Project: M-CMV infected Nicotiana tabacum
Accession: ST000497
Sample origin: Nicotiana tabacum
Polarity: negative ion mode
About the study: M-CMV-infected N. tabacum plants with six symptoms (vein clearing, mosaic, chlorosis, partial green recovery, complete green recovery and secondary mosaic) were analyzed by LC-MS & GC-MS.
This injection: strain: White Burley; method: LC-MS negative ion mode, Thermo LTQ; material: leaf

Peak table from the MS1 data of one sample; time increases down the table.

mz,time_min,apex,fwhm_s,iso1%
372.8,5.15,3.7e3,3,-
715.4,5.15,1.7e3,4,-
624.7,5.15,1.4e3,3,-
203.1,5.15,1.3e3,7,-
543.4,5.15,1.0e3,17,-
672.6,5.15,9.4e2,13,-
917.6,5.15,7.9e2,7,-
605.5,5.15,7.4e2,5,-
342.4,5.16,1.9e3,3,-
886.9,5.16,1.6e3,3,-
443.3,5.16,1.5e3,3,-
240.2,5.16,1.4e3,15,-
378.3,5.16,1.2e3,7,-
110.1,5.16,1.1e3,10,-
711.5,5.16,1.0e3,4,-
930.7,5.16,1.0e3,3,-
714.8,5.16,1.0e3,3,-
495.3,5.16,7.2e2,6,-
249.2,5.17,3.4e3,2,-
487.4,5.17,1.3e3,11,-
558.9,5.17,9.7e2,5,-
231.2,5.17,9.4e2,9,-
688.5,5.17,8.7e2,5,-
480.5,5.17,7.2e2,4,-
393.4,5.17,1.5e3,8,-
940.3,5.17,1.3e3,4,-
839.4,5.17,9.6e2,6,-
649.9,5.17,9.5e2,3,-
663.5,5.17,8.9e2,6,-
252.2,5.17,8.7e2,6,-
548.6,5.17,7.6e2,10,-
106.3,5.18,5.3e3,7,-
381.4,5.18,4.5e3,4,-
372.4,5.18,2.4e3,4,-
920.1,5.18,1.1e3,4,-
493.1,5.18,7.9e2,3,-
629.6,5.19,2.6e3,2,47
689.4,5.19,2.2e3,3,-
371.2,5.19,2.2e3,3,-
613.4,5.19,1.8e3,6,-
85.1,5.19,1.5e3,52,-
773.5,5.19,1.3e3,4,76
614.5,5.19,1.2e3,7,-
631.6,5.19,9.6e2,10,-
920.6,5.19,9.4e2,6,-
441.4,5.19,8.5e2,6,-
545.5,5.19,7.5e2,6,-
921.6,5.20,5.4e3,2,54
324.5,5.20,2.4e3,7,-
681.6,5.20,1.4e3,4,-
362.8,5.20,1.4e3,2,-
498.7,5.20,1.1e3,5,-
487.7,5.20,8.2e2,4,-
945.6,5.20,7.6e2,3,-
641.4,5.20,7.3e2,4,-
264.3,5.21,5.0e3,2,-
317.3,5.21,4.4e3,3,-
325.2,5.21,4.4e3,3,-
328.6,5.21,3.6e3,6,-
265.2,5.21,3.1e3,3,-
400.4,5.21,2.7e3,7,-
392.3,5.21,2.7e3,2,-
415.2,5.21,2.6e3,10,44
290.3,5.21,2.4e3,3,-
727.4,5.21,2.4e3,2,48
308.6,5.21,2.4e3,3,-
455.4,5.21,1.9e3,5,-
379.2,5.21,1.8e3,8,-
788.7,5.21,1.5e3,9,-
459.4,5.21,1.4e3,4,-
671.6,5.21,1.2e3,3,-
729.6,5.21,1.2e3,5,-
432.5,5.21,1.1e3,11,-
467.4,5.21,1.1e3,6,-
654.8,5.21,1.0e3,5,-
612.5,5.21,8.8e2,4,-
466.5,5.21,8.3e2,4,-
476.5,5.21,8.1e2,6,-
278.3,5.21,4.1e3,2,-
382.4,5.21,2.7e3,2,-
391.2,5.21,2.3e3,5,-
695.6,5.21,1.9e3,4,-
407.4,5.21,1.4e3,5,-
751.6,5.21,1.3e3,7,-
813.7,5.21,1.2e3,5,-
388.2,5.21,1.2e3,6,-
376.3,5.21,1.1e3,11,-
230.1,5.21,9.9e2,18,-
655.6,5.21,8.8e2,8,-
770.7,5.21,8.8e2,10,-
541.5,5.21,8.5e2,7,-
649.1,5.22,5.5e3,3,-
301.3,5.22,2.0e3,5,-
820.7,5.22,1.7e3,10,57
402.2,5.22,1.6e3,7,-
306.3,5.22,1.1e3,8,-
580.2,5.22,9.4e2,2,-
481.4,5.22,9.1e2,5,-
632.5,5.23,2.7e3,3,-
916.5,5.23,1.2e3,8,-
212.2,5.23,1.1e3,6,-
699.5,5.23,1.1e3,3,-
259.2,5.23,8.2e2,16,-
270.4,5.24,3.9e3,6,-
886.7,5.24,2.3e3,4,-
709.6,5.24,2.2e3,3,60
720.9,5.24,1.5e3,4,-
363.2,5.24,1.5e3,8,-
872.8,5.24,1.2e3,4,-
657.3,5.25,5.1e3,2,-
643.2,5.25,4.6e3,2,28
667.3,5.25,3.5e3,3,-
537.2,5.25,3.5e3,2,-
787.6,5.25,2.7e3,11,-
211.2,5.25,2.7e3,9,-
726.9,5.25,2.5e3,3,-
924.6,5.25,2.4e3,4,-
659.4,5.25,2.1e3,3,-
414.4,5.25,1.5e3,11,-
220.2,5.25,1.1e3,9,-
692.7,5.25,8.0e2,2,-
529.3,5.26,2.7e3,2,-
573.3,5.26,1.3e3,4,-
497.4,5.26,1.1e3,8,-
897.5,5.26,1.1e3,6,-
490.8,5.26,1.1e3,4,-
743.0,5.26,1.0e3,4,-
920.4,5.26,9.2e2,2,-
723.6,5.26,8.9e2,3,-
798.7,5.26,8.7e2,6,-
463.7,5.26,8.5e2,9,-
424.6,5.26,8.4e2,5,-
535.4,5.26,7.3e2,11,-
323.3,5.27,6.1e3,2,-
373.2,5.27,3.9e3,5,-
837.4,5.27,1.4e3,9,-
421.3,5.27,1.2e3,4,-
507.4,5.27,9.8e2,9,-
676.5,5.27,9.8e2,3,-
557.6,5.27,8.0e2,6,-
763.6,5.27,7.4e2,4,-
392.7,5.28,4.5e3,3,-
624.9,5.28,4.0e3,2,-
413.3,5.28,2.8e3,5,-
268.5,5.28,1.4e3,8,-
939.4,5.28,1.2e3,4,-
504.6,5.28,7.6e2,5,-
336.5,5.28,1.8e3,4,-
752.4,5.28,1.4e3,2,-
923.0,5.28,1.4e3,3,-
479.4,5.28,9.3e2,5,-
469.4,5.28,7.6e2,9,-
282.3,5.29,2.7e3,5,-
356.4,5.29,2.4e3,7,-
509.1,5.29,1.3e3,2,-
274.4,5.29,1.3e3,8,-
921.4,5.29,1.0e3,4,-
106.2,5.30,5.9e3,7,-
243.2,5.30,5.3e3,8,-
900.2,5.30,3.9e3,3,-
505.4,5.30,3.7e3,3,-
233.3,5.30,3.5e3,2,-
711.6,5.30,3.1e3,3,50
611.4,5.30,2.6e3,3,33
363.0,5.30,1.8e3,2,-
392.3,5.30,1.6e3,3,-
741.5,5.30,1.6e3,4,-
628.6,5.30,1.5e3,4,-
889.9,5.30,1.1e3,2,-
217.1,5.30,1.0e3,19,-
697.8,5.31,3.6e3,3,62
899.5,5.31,2.7e3,5,-
352.5,5.31,2.5e3,4,-
610.5,5.31,1.7e3,3,-
668.3,5.31,1.4e3,5,-
465.4,5.31,1.4e3,7,-
416.4,5.31,1.3e3,7,-
694.8,5.31,1.3e3,3,-
440.6,5.31,1.2e3,3,-
739.5,5.31,8.4e2,3,-
716.5,5.31,7.6e2,3,-
586.4,5.31,7.4e2,4,-
291.3,5.31,5.8e3,4,-
657.2,5.31,5.7e3,3,33
513.3,5.31,4.5e3,4,-
671.4,5.31,4.4e3,2,38
673.3,5.31,3.1e3,4,41
682.5,5.31,2.5e3,4,-
888.4,5.31,2.3e3,9,-
485.5,5.31,1.8e3,5,-
174.1,5.31,1.5e3,13,-
691.3,5.31,1.5e3,4,-
916.2,5.31,1.3e3,3,-
225.2,5.32,5.9e3,2,-
285.3,5.32,3.9e3,7,32
526.5,5.32,2.6e3,2,-
947.1,5.32,2.1e3,4,-
598.2,5.32,2.0e3,3,-
420.7,5.32,1.6e3,3,-
805.4,5.32,1.5e3,8,-
